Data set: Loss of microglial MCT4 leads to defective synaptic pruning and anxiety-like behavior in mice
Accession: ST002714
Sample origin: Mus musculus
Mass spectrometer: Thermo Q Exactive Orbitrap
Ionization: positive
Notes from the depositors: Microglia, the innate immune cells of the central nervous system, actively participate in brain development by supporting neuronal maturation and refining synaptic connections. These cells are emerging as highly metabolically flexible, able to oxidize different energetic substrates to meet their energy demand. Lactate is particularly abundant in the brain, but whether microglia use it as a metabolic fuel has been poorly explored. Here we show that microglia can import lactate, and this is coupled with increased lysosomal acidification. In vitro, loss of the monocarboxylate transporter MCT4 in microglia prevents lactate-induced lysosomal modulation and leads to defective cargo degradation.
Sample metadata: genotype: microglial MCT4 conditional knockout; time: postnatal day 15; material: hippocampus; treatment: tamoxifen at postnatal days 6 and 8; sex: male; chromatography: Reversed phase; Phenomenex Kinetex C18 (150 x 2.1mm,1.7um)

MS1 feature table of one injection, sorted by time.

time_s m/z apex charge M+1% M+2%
100 173.001 6.7e4 - - -
100 140.069 6.4e4 - - -
100 315.064 5.5e4 - - -
100 225.132 4.9e4 - - -
100 112.510 4.2e4 - - -
100 131.969 4.2e4 - - -
100 100.039 3.5e4 - - -
100 98.995 3.5e4 - - -
100 165.983 3.4e4 - - -
100 202.108 3.4e4 - - -
100 138.055 3.4e4 - - -
100 199.170 3.0e4 - - -
100 115.964 2.8e5 - - -
100 110.016 2.2e5 - - -
100 238.144 4.0e4 - - -
100 211.169 3.7e4 - - -
100 224.996 3.2e4 - - -
100 197.154 3.2e4 - - -
101 384.115 1.4e5 - - -
101 132.066 3.5e4 - - -
101 100.513 3.2e4 - - -
101 111.081 3.2e4 - - -
101 144.066 2.8e4 - - -
101 98.060 2.7e4 - - -
101 208.133 3.8e5 - - -
101 112.967 1.9e5 - - -
101 154.984 1.8e5 - - -
101 154.486 6.0e4 - - -
101 132.102 5.9e4 - - -
101 318.887 4.9e4 - - -
101 77.043 4.3e4 - - -
101 189.124 2.6e5 - - -
101 178.123 6.8e4 - - -
101 106.029 4.1e4 - - -
101 97.040 3.8e4 - - -
102 100.112 7.0e4 - - -
102 646.055 2.6e5 - - -
102 154.985 2.2e5 - - -
102 136.112 1.4e5 - - -
102 249.244 1.3e5 - - -
102 247.129 1.3e5 - - -
102 252.160 8.1e4 - - -
102 166.087 6.3e4 - - -
102 140.992 4.2e4 - - -
102 125.038 3.2e4 - - -
102 275.110 3.8e5 - - -
102 229.155 3.3e5 - - -
102 136.062 3.0e5 - - -
102 98.016 9.3e4 - - -
103 144.081 3.9e5 - - -
103 176.074 3.1e5 - - -
103 118.065 2.5e5 - - -
103 401.251 2.2e5 - - -
103 86.097 6.2e4 - - -
103 164.136 5.4e4 - - -
103 283.175 4.2e5 - - -
103 110.016 3.2e5 - - -
103 305.157 2.4e5 - - -
103 183.102 1.5e5 - - -
103 231.171 9.9e4 - - -
103 94.546 9.7e4 - - -
103 641.827 2.7e5 - - -
103 314.181 2.7e5 - - -
104 358.208 5.9e5 - - -
104 641.575 2.3e5 2 86 -
104 122.097 1.8e5 - - -
104 229.137 1.1e5 - - -
104 120.081 8.6e4 - - -
104 91.505 8.5e4 - - -
104 148.112 7.8e4 - - -
104 143.981 5.3e4 - - -
104 136.076 4.7e4 - - -
104 127.023 4.6e4 - - -
104 402.234 4.2e5 - - -
104 141.984 4.0e5 - - -
104 135.102 3.8e5 - - -
104 157.084 2.4e5 - - -
104 212.012 2.2e5 - - -
104 225.110 2.1e5 - - -
104 103.032 1.3e5 - - -
104 158.097 9.8e4 - - -
104 89.060 9.5e4 - - -
104 112.520 9.0e4 - - -
104 135.992 7.7e4 - - -
104 201.991 6.5e4 - - -
104 150.996 5.7e4 - - -
104 432.281 6.1e5 - - -
104 714.643 1.8e5 - - -
104 245.186 9.3e4 - - -
104 107.071 9.0e4 - - -
104 95.044 8.8e4 - - -
104 167.107 8.2e4 - - -
104 94.065 6.2e4 - - -
104 160.984 5.9e4 - - -
105 68.993 4.8e5 - - -
105 476.307 3.4e5 - - -
105 111.985 2.7e5 - - -
105 520.333 2.1e5 - - -
105 446.260 1.7e5 - - -
105 190.980 1.6e5 - - -
